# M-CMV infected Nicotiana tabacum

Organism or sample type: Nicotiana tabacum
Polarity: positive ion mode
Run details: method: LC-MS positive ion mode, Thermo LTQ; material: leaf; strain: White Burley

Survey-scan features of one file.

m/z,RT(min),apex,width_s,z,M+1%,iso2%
961.8,0.64,1.7e4,2,-,-,-
996.5,0.64,1.7e4,2,-,-,-
708.9,0.64,1.7e4,4,-,-,-
865.8,0.64,1.7e4,1,-,-,-
502.0,0.64,1.7e4,1,-,-,-
876.6,0.64,1.6e4,2,-,-,-
858.6,0.64,1.6e4,2,-,-,-
791.6,0.64,1.6e4,1,-,-,-
873.7,0.64,1.6e4,3,1,84,-
952.6,0.64,1.6e4,4,-,-,-
764.5,0.64,1.5e4,3,-,-,-
685.6,0.64,1.5e4,2,-,-,-
955.6,0.64,1.5e4,1,-,-,-
766.8,0.64,1.5e4,1,-,-,-
956.5,0.64,1.4e4,4,1,46,-
361.0,0.64,1.4e4,6,-,-,-
916.7,0.64,1.4e4,3,-,-,-
501.0,0.64,1.4e4,1,-,-,-
865.0,0.64,1.4e4,3,-,-,-
212.4,0.64,1.4e4,2,-,-,-
345.0,0.64,1.4e4,2,-,-,-
584.9,0.64,1.3e4,1,-,-,-
813.9,0.64,1.3e4,3,-,-,-
109.0,0.64,1.2e4,5,-,-,-
847.9,0.64,1.2e4,3,-,-,-
809.0,0.64,1.2e4,7,-,-,-
848.7,0.64,1.2e4,2,1,86,-
892.6,0.64,1.1e4,5,-,-,-
832.7,0.64,1.1e4,3,-,-,-
604.6,0.64,1.1e4,3,-,-,-
960.7,0.64,1.1e4,3,-,-,-
514.9,0.64,1.0e4,2,-,-,-
973.8,0.64,1.0e4,2,1,48,-
768.6,0.64,1.0e4,6,-,-,-
211.1,0.65,4.5e4,1,-,-,-
114.8,0.65,4.3e4,1,-,-,-
380.2,0.65,3.5e4,2,-,-,-
223.1,0.65,3.5e4,1,-,-,-
325.3,0.65,3.3e4,1,-,-,-
301.1,0.65,3.3e4,1,-,-,-
998.7,0.65,2.4e4,3,-,-,-
433.1,0.65,2.0e4,1,1,34,-
684.6,0.65,2.0e4,1,-,-,-
144.1,0.65,2.0e4,1,-,-,-
943.1,0.65,2.0e4,1,-,-,-
787.9,0.65,1.9e4,4,-,-,-
524.9,0.65,1.8e4,1,-,-,-
920.6,0.65,1.8e4,3,-,-,-
682.7,0.65,1.7e4,1,-,-,-
576.0,0.65,1.6e4,2,-,-,-
619.5,0.65,1.6e4,1,-,-,-
491.9,0.65,1.6e4,1,-,-,-
969.4,0.65,1.6e4,4,-,-,-
913.4,0.65,1.5e4,2,-,-,-
623.9,0.65,1.5e4,1,-,-,-
720.7,0.65,1.4e4,4,-,-,-
938.7,0.65,1.4e4,1,-,-,-
602.7,0.65,1.4e4,1,-,-,-
608.8,0.65,1.3e4,3,-,-,-
950.6,0.65,1.3e4,6,1,78,-
160.1,0.65,1.2e4,3,-,-,-
440.9,0.65,1.2e4,1,-,-,-
829.8,0.65,1.2e4,4,-,-,-
593.0,0.65,1.1e4,2,-,-,-
805.9,0.65,1.1e4,4,-,-,-
418.2,0.65,1.1e4,1,-,-,-
689.6,0.65,1.1e4,3,-,-,-
989.1,0.65,1.1e4,3,-,-,-
727.8,0.65,1.0e4,2,-,-,-
479.7,0.65,1.0e4,3,-,-,-
156.1,0.65,2.5e4,2,-,-,-
222.2,0.65,1.1e4,2,-,-,-
406.9,0.66,1.3e4,2,-,-,-
321.0,0.67,4.7e4,1,-,-,-
89.0,0.67,3.0e4,5,-,-,-
268.2,0.67,1.7e4,4,-,-,-
307.1,0.67,4.9e4,2,-,-,-
338.4,0.67,3.7e4,3,-,-,-
306.3,0.67,1.6e4,2,-,-,-
355.2,0.67,1.0e4,2,-,-,-
189.2,0.68,2.6e4,6,-,-,-
285.2,0.68,1.8e4,4,-,-,-
323.8,0.69,4.8e4,2,-,-,-
335.0,0.69,3.3e4,3,1,23,-
291.1,0.69,1.9e4,2,-,-,-
489.9,0.69,1.8e4,2,1,22,-
187.2,0.69,5.9e4,4,-,-,-
201.3,0.69,3.9e4,4,-,-,-
152.1,0.69,3.7e4,4,-,-,-
246.3,0.69,3.2e4,2,-,-,-
248.1,0.69,2.6e4,2,-,-,-
360.2,0.69,2.0e4,6,-,-,-
183.1,0.69,1.6e4,7,-,-,-
141.1,0.69,1.6e4,2,-,-,-
140.1,0.69,1.6e4,5,-,-,-
490.2,0.69,1.4e4,2,1,28,-
166.1,0.70,6.1e4,2,-,-,-
181.1,0.70,4.4e4,15,-,-,-
195.0,0.70,3.9e4,3,-,-,-
85.0,0.70,3.7e4,3,-,-,-
